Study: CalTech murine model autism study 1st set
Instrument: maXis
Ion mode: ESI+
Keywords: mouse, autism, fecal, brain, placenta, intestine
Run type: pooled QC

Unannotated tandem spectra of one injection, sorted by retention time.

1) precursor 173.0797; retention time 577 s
strong (>30%): 173.0778
medium (5-30%): 82.9472 97.9455 100.1151 108.9597 125.9886 131.9281 133.9505 149.9544 151.9410

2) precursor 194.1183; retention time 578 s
strong (>30%): 194.1198
medium (5-30%): 134.9655 135.0449 170.9493 170.9863 177.0323 186.1194
weak (<5%): 122.0267 133.9291 167.9973

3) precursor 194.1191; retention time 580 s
strong (>30%): 135.0019 194.1187
medium (5-30%): 133.0882 135.0425 140.9961 142.8659 151.9911 178.0422 187.9580 188.9585

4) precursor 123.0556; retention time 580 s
strong (>30%): 123.0558
weak (<5%): 88.0215

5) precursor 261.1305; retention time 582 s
strong (>30%): 261.1337
medium (5-30%): 135.0135 149.0073 175.9005 177.9841 186.9786 190.9220 191.9816 218.9855 244.0705

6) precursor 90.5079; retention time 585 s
strong (>30%): 87.0041 88.0066
medium (5-30%): 79.0198 88.5069

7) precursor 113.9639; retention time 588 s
strong (>30%): 113.9638
medium (5-30%): 80.9883 89.9998 90.9378 100.0079 100.9453 108.0110 108.9563 111.0173 112.0194

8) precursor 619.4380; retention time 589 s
strong (>30%): 619.4415
medium (5-30%): 132.9918 133.0871 214.8322 216.9173 220.9453 413.0471 541.9838 588.0259 616.4966

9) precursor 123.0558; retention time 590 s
strong (>30%): 123.0562
weak (<5%): 79.0191

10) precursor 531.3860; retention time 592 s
strong (>30%): 531.3872
medium (5-30%): 343.1773 363.6933 404.8159 411.0219 416.0937 428.0364 483.8790 512.1695 528.6710

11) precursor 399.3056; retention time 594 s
strong (>30%): 399.3085
medium (5-30%): 135.0028 159.9902 167.0013 271.9961 308.9144 331.2119 356.3533 356.7910 379.2505

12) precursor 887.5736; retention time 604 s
strong (>30%): 627.5355
medium (5-30%): 119.0852 283.0150 341.3081 342.3079 625.5186 628.5405 629.5468 885.5423 887.5674

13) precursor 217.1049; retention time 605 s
strong (>30%): 217.1048
medium (5-30%): 88.0714 120.0825 133.9322 136.9234 176.1183 176.9502 192.9633 193.0587
weak (<5%): 175.9515

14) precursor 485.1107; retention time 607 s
strong (>30%): 485.1168
medium (5-30%): 148.9411 290.9038 304.0992 320.9272 384.8087 418.8329 427.3322 441.1927 482.8193

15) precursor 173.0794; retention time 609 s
strong (>30%): 173.0774
medium (5-30%): 110.9129 131.9321 133.9005 151.9445 161.9324 165.9764

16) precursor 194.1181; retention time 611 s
strong (>30%): 135.0423 194.1193
medium (5-30%): 125.9620 135.0029 136.0491 138.9655 152.1193 177.0134 178.9902
weak (<5%): 116.1524

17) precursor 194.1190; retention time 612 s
strong (>30%): 194.1183
medium (5-30%): 107.0354 107.0520 107.0675 135.0444 136.0496 148.0867 153.9555
weak (<5%): 143.9764 149.9634

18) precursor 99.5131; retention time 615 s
strong (>30%): 74.9379 78.9990 87.0043 88.0053 97.0200 98.0052

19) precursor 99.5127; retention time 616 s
strong (>30%): 79.0004 80.0019 87.0064 96.9982 97.0117
medium (5-30%): 80.0754

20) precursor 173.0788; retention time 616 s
strong (>30%): 173.0795
medium (5-30%): 113.0645 130.0592 131.9322 133.9332 134.9625 149.9386 153.9320 155.9799 156.9761

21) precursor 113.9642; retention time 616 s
strong (>30%): 74.9379 89.9499 99.0052 100.0074 102.0095

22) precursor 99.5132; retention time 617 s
strong (>30%): 87.0061 87.9939 88.0068 97.0131
medium (5-30%): 97.9275

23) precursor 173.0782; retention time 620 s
strong (>30%): 173.0791
medium (5-30%): 87.0447 89.9060 100.0445 125.9625 164.9744 167.9654
weak (<5%): 149.9391

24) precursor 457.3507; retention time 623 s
strong (>30%): 457.3481
medium (5-30%): 154.9601 185.0748 277.1389 417.3201 426.3148 436.3240 438.1162 445.2695 455.3262

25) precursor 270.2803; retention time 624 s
strong (>30%): 228.2314 270.2816
medium (5-30%): 130.1223 135.0022 158.9630 168.9794 221.0070
weak (<5%): 117.9594 184.9899 205.9653

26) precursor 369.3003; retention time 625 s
strong (>30%): 369.3004
medium (5-30%): 132.1046 149.0954 181.9473 220.9618 240.9226 328.2049 346.9046 347.3976 359.2929

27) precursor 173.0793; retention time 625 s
strong (>30%): 173.0798
medium (5-30%): 108.0302 130.0625 131.0225 131.9269 149.9427 149.9612 151.9274
weak (<5%): 127.8340

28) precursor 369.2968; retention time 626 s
strong (>30%): 369.2989
medium (5-30%): 139.9847 162.9061 185.8965 217.9051 266.9170 287.1681 308.8485 343.9737 346.9318

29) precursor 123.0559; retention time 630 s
strong (>30%): 123.0560
medium (5-30%): 122.0968
weak (<5%): 122.0256 123.0035 123.0920 123.1290

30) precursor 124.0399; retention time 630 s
strong (>30%): 124.0406
medium (5-30%): 80.0499
weak (<5%): 78.0354 83.0629 96.0440 113.9648 115.9674

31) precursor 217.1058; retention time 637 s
strong (>30%): 217.1040
medium (5-30%): 133.9298 135.9248 170.9498 174.9555 187.0992 192.9716 193.9955 194.9862
weak (<5%): 151.9403

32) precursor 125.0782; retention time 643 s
strong (>30%): 79.0440 112.9496 116.9615

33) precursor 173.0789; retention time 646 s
strong (>30%): 173.0796
medium (5-30%): 104.9918 110.9873 128.0547 131.9317 133.9311 138.0444 138.9602 155.9726
weak (<5%): 151.9411

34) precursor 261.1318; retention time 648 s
strong (>30%): 261.1312
medium (5-30%): 147.0826 178.9748 233.9930
weak (<5%): 116.0714 220.1712

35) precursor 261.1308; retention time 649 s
strong (>30%): 261.1294
medium (5-30%): 134.0673 215.1269 219.8887 243.8851 245.1499
weak (<5%): 233.9007

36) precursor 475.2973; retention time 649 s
strong (>30%): 251.0466 307.1107 363.1687 419.2340 475.3037
medium (5-30%): 252.0559 307.0851 364.1826 420.2369 431.2880

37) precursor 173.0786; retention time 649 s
strong (>30%): 173.0793
medium (5-30%): 123.8599 130.0630
weak (<5%): 89.0879

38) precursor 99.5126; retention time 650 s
strong (>30%): 88.0068 97.0105
medium (5-30%): 89.0035 96.0085 98.0086

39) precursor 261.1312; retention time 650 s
strong (>30%): 261.1323
medium (5-30%): 80.9465 84.0423 135.0043 145.0892 194.0052 210.8893
weak (<5%): 187.8738 192.9397 244.1190

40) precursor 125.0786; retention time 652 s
strong (>30%): 80.0509 83.0610 115.9620 116.9700 123.1354

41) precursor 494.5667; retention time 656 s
strong (>30%): 494.5665
medium (5-30%): 217.0416 239.1112 241.1563 270.0976 283.1695 318.9815 369.2028 446.8409 475.2907

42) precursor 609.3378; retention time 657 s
strong (>30%): 609.3467
medium (5-30%): 184.8921 261.9977 345.9812 455.8424 474.8978 515.8107 587.2450 607.2811 607.4839

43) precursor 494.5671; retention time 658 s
strong (>30%): 494.5651
medium (5-30%): 125.0007 135.0014 155.0871 243.0303 329.9883 427.3183 428.8415 471.3360 474.8010

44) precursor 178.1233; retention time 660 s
strong (>30%): 178.1240
medium (5-30%): 110.0739 119.0503 135.8304 135.9252 155.9314

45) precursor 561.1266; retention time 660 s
strong (>30%): 559.1346
medium (5-30%): 184.0738 301.0618 374.1005 558.4949 559.5103
weak (<5%): 227.0390 269.0210 332.8565 559.3801

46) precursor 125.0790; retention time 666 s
strong (>30%): 125.0797
medium (5-30%): 83.0638 84.9619 91.9240 106.0300 107.0649 112.9571 115.9651

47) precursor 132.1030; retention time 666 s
strong (>30%): 86.0958 132.1018
medium (5-30%): 97.0132 100.0113 109.0206 111.0197 121.9680
weak (<5%): 88.0052 90.0529 110.0137

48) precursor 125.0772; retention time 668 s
strong (>30%): 80.0537 83.0608 84.0436 115.9637 116.9690 122.0220

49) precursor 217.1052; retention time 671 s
strong (>30%): 217.1055
medium (5-30%): 133.9293 135.9288
weak (<5%): 149.9822 153.9364 174.9574 176.9418 180.1089 194.9586 212.8365

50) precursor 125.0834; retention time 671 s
strong (>30%): 107.0651 115.9660 117.9123 117.9622

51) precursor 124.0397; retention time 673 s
strong (>30%): 124.0409
weak (<5%): 82.9406 83.0616 106.8589

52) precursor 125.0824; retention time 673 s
strong (>30%): 125.0803
medium (5-30%): 115.9622 116.9712 123.0579

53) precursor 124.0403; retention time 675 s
strong (>30%): 124.0396
weak (<5%): 115.9646

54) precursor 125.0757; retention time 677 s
strong (>30%): 125.0745
medium (5-30%): 78.0319 80.0507 83.0588 84.0809 109.0786 115.9643 116.9732

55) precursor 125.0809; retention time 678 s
strong (>30%): 125.0814
medium (5-30%): 80.0517 84.0567 115.9464 115.9643 116.9718 122.0209

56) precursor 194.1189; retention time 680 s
strong (>30%): 194.1195
medium (5-30%): 117.0884 132.0047 133.0889 134.9953 135.0447 136.0459 138.9123 139.9892 175.1024

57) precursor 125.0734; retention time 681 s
strong (>30%): 78.0337 108.0674 116.9730

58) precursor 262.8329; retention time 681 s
strong (>30%): 261.1311
medium (5-30%): 80.9523 135.0035 163.1480 194.0139 196.9841 222.8598 230.8752 239.8742 261.0807

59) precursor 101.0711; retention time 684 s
strong (>30%): 101.0716
medium (5-30%): 100.0118 100.0258
weak (<5%): 100.0757 100.1128

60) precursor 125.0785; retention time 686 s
strong (>30%): 82.0669 83.0618 84.0551 98.0765 115.9615 116.9761 123.0374

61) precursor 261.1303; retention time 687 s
strong (>30%): 261.1309
medium (5-30%): 155.9751 193.8857 193.9922 220.9888 221.9992 228.9647 236.9115 243.8822 259.2002

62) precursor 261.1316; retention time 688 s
strong (>30%): 261.1311
medium (5-30%): 135.0044 137.0329 148.0054 188.9734 210.8806 220.8454 236.8714
weak (<5%): 108.1362

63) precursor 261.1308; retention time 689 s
strong (>30%): 261.1309
medium (5-30%): 90.0622 107.0510 135.0016 219.1146 236.8874
weak (<5%): 189.0986 218.9946 235.8974 241.1902

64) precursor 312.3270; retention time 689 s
strong (>30%): 312.3287
medium (5-30%): 254.0953 270.2787 310.1339 310.3200
weak (<5%): 136.9648 198.0573 287.9758 306.0146 310.2332

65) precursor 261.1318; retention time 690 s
strong (>30%): 261.1324
medium (5-30%): 80.9488 119.9779 162.9108 184.8506 205.1254 238.8830 252.9081
weak (<5%): 188.8816 233.0960

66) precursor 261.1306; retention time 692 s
strong (>30%): 261.1329
medium (5-30%): 146.9144 155.1428 162.1023 191.0857 201.8642 214.9890 242.0943

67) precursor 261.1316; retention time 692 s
strong (>30%): 261.1313
medium (5-30%): 90.9748 173.0138 217.8995 230.8662 243.8868 259.1443
weak (<5%): 224.0127

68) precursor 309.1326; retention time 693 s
strong (>30%): 309.1312
medium (5-30%): 80.9495 106.0604 138.9041 176.9209 190.9681 269.9468 270.2738 295.1655 307.1975

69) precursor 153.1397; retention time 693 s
strong (>30%): 153.1384
medium (5-30%): 109.0942 130.9443 148.9290

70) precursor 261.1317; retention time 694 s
strong (>30%): 261.1342
medium (5-30%): 77.8718 135.0035 203.1205 214.0146 236.8986

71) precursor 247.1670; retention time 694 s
strong (>30%): 124.0874 247.1685
medium (5-30%): 80.9479 125.0942 135.0007 145.0811 146.0791 189.1144 203.1438 204.9455

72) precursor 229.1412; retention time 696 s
strong (>30%): 229.1429
medium (5-30%): 115.9635 142.9864 145.9545 148.0892 150.9601 163.9795 168.0415 184.0746

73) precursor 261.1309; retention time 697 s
strong (>30%): 261.1315
medium (5-30%): 80.9482 105.0453 133.9626 180.1003 214.1147 215.9319 220.1316 247.1801 258.9534

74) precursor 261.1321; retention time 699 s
strong (>30%): 261.1297
medium (5-30%): 80.9485 116.9750 147.0749 162.0444 250.8256
weak (<5%): 218.9868 256.9729

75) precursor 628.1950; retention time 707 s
strong (>30%): 223.0655 355.0704 371.1010
medium (5-30%): 225.0438 285.0104 297.0807 299.0641 372.1051 373.0981 445.1230

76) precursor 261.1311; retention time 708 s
strong (>30%): 261.1317
medium (5-30%): 146.9541 180.8742 232.8800
weak (<5%): 140.8137 236.8837 247.8838

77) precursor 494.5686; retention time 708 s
strong (>30%): 494.5650
weak (<5%): 101.0704 208.1027 237.2170 264.9241 275.0504 311.8312 451.7700 454.2593 464.7645

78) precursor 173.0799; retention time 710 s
strong (>30%): 173.0789
medium (5-30%): 130.0643 133.9268 151.9425
weak (<5%): 87.0012

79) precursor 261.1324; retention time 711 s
strong (>30%): 261.1298
medium (5-30%): 80.9440 148.0867 153.9871 160.0941 161.1068 189.0873 202.8673 204.8680 234.9028

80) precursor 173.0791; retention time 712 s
strong (>30%): 173.0797
medium (5-30%): 130.0932 151.9343
weak (<5%): 100.1104

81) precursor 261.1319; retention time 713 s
strong (>30%): 261.1309
medium (5-30%): 218.1451 230.8634 237.9001
weak (<5%): 112.8666 201.1662 228.8982 241.8952 256.8896

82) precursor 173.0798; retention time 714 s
strong (>30%): 173.0811
medium (5-30%): 90.9774 153.9608

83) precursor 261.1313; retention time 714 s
strong (>30%): 261.1300
medium (5-30%): 80.9483 117.9766 149.1033 176.1122 197.9423 222.1212 243.0495 251.9032
weak (<5%): 245.8914

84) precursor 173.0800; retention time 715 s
strong (>30%): 173.0781
medium (5-30%): 125.1387 130.0592 133.9290 140.9630

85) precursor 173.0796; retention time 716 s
strong (>30%): 173.0784
medium (5-30%): 111.9734 130.0636 151.9466 154.0434 155.0722

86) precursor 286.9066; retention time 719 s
strong (>30%): 285.2985
medium (5-30%): 193.1581 210.8855 235.8937 238.8799 245.8851 252.9156 261.8931 280.9152 281.9142

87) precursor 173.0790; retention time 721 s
strong (>30%): 173.0797
medium (5-30%): 86.0964 90.9736 130.0606 151.9344 153.9627 157.9347

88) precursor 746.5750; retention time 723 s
strong (>30%): 184.0727 577.5196 605.5496 746.5714
medium (5-30%): 135.1154 195.0033 603.5378 606.5464 607.5504 744.5547

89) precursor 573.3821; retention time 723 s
strong (>30%): 101.0716
medium (5-30%): 102.0740 123.0814 123.1188 215.1575 243.1179 286.8496 525.7040 539.4953 570.3212

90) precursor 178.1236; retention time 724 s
strong (>30%): 178.1244
medium (5-30%): 119.0276 121.0860 137.9259 149.0853 153.9387 154.9417
weak (<5%): 135.9231

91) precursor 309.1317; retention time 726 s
strong (>30%): 309.1296
medium (5-30%): 97.1019 157.9298 196.8676 263.1951 274.0939 307.1164 307.1994

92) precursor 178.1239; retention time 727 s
strong (>30%): 178.1256
medium (5-30%): 119.0526 134.0692 135.9295 137.9223 153.9344 161.9568
weak (<5%): 136.9285 138.0926 155.9398

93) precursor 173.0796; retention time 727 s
strong (>30%): 173.0781
medium (5-30%): 130.0621 133.9319 151.9454
weak (<5%): 131.0852

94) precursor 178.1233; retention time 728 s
strong (>30%): 119.0500 153.9378
medium (5-30%): 91.0564 124.0802

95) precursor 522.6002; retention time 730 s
strong (>30%): 522.6006
weak (<5%): 180.0861 190.9051 207.1458 256.0193 288.8466 454.7871 508.6057 520.5053 520.5720

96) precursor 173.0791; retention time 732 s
strong (>30%): 173.0804
weak (<5%): 170.9445

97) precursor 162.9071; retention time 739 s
strong (>30%): 162.9059
medium (5-30%): 117.9832 119.9742 123.0905 135.0895

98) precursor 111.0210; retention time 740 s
strong (>30%): 97.0103 100.0145 106.0177
medium (5-30%): 88.0051 92.0508 96.9921 97.0700 98.0056 107.0112 111.0208

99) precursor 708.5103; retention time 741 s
strong (>30%): 327.0803 439.2104 495.2651 551.3254 607.3918 608.3942 663.4530 664.4583 708.5103
medium (5-30%): 552.3355

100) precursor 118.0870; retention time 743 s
strong (>30%): 118.0875
medium (5-30%): 94.9472 100.3154

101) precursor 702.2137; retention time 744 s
strong (>30%): 223.0646 225.0426 285.0105 299.0634 355.0710 359.0289 371.0973 429.0849 445.1160 446.1170

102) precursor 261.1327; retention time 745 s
strong (>30%): 261.1335
medium (5-30%): 178.1330 196.9846 204.1078 206.1153 210.8814 228.8982 259.1095
weak (<5%): 154.9749 203.0567

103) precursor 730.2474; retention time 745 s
strong (>30%): 184.0756 685.4374 686.4384 687.4410
medium (5-30%): 340.3026 688.4502 727.4771 727.5501 727.9815 728.4908

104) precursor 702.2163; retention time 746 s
strong (>30%): 223.0652 297.0878 299.0649 355.0720 359.0327 371.1045 429.0882 445.1183
medium (5-30%): 356.0736 430.0937

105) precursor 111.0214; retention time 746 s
strong (>30%): 88.0063 93.0037 97.0122 98.0070 100.0237
medium (5-30%): 78.9975

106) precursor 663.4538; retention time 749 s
strong (>30%): 383.1428 439.2052 495.2692 551.3348 552.3301 607.3935 663.4590
medium (5-30%): 327.0815 496.2738 608.4048

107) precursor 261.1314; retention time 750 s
strong (>30%): 261.1294
medium (5-30%): 112.1302 156.0914 208.8958 219.0807 219.1250 220.1692 220.8698 240.8853 243.8715

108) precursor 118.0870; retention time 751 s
strong (>30%): 118.0852
medium (5-30%): 117.9590 118.0436 118.0614

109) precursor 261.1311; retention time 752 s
strong (>30%): 261.1305
medium (5-30%): 80.9465 161.0976 219.0079 230.8777 234.9028 235.8763 244.2414

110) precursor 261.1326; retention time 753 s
strong (>30%): 261.1312
medium (5-30%): 80.9491 151.9721 162.1221 189.0933 229.8768 233.8984 234.8902 243.1456 243.8788

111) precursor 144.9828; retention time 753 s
strong (>30%): 121.9659 131.9589 144.9834
medium (5-30%): 95.9508 117.9775 129.0234
weak (<5%): 123.1298

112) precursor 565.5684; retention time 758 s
strong (>30%): 282.2803 310.3131 565.5709
medium (5-30%): 281.2952 283.2832 299.3067 309.3293 311.3180 327.3348 562.5266

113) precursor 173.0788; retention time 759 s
strong (>30%): 173.0778
medium (5-30%): 90.9716 130.0649 157.9886
weak (<5%): 92.9057 102.0265 155.0247

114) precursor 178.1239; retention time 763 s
strong (>30%): 119.0521 178.1222
medium (5-30%): 117.9779 132.0888 135.0295 135.9245 137.1076 158.9796

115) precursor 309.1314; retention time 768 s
strong (>30%): 309.1301
medium (5-30%): 150.1031 176.8901 192.9255 237.1145 261.9941 270.2787 307.1142 307.1462 307.1938

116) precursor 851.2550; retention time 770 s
strong (>30%): 223.0638 225.0420 285.0083 299.0642 355.0732 359.0285 371.1022
medium (5-30%): 207.0351 429.0853 445.1184

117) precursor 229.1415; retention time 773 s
strong (>30%): 229.1436
medium (5-30%): 97.0481 115.9650 123.1152 132.9887 135.9752 145.9601 145.9901 156.9924 184.8907

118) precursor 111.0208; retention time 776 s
strong (>30%): 83.9968 88.0032 97.0083 109.0145
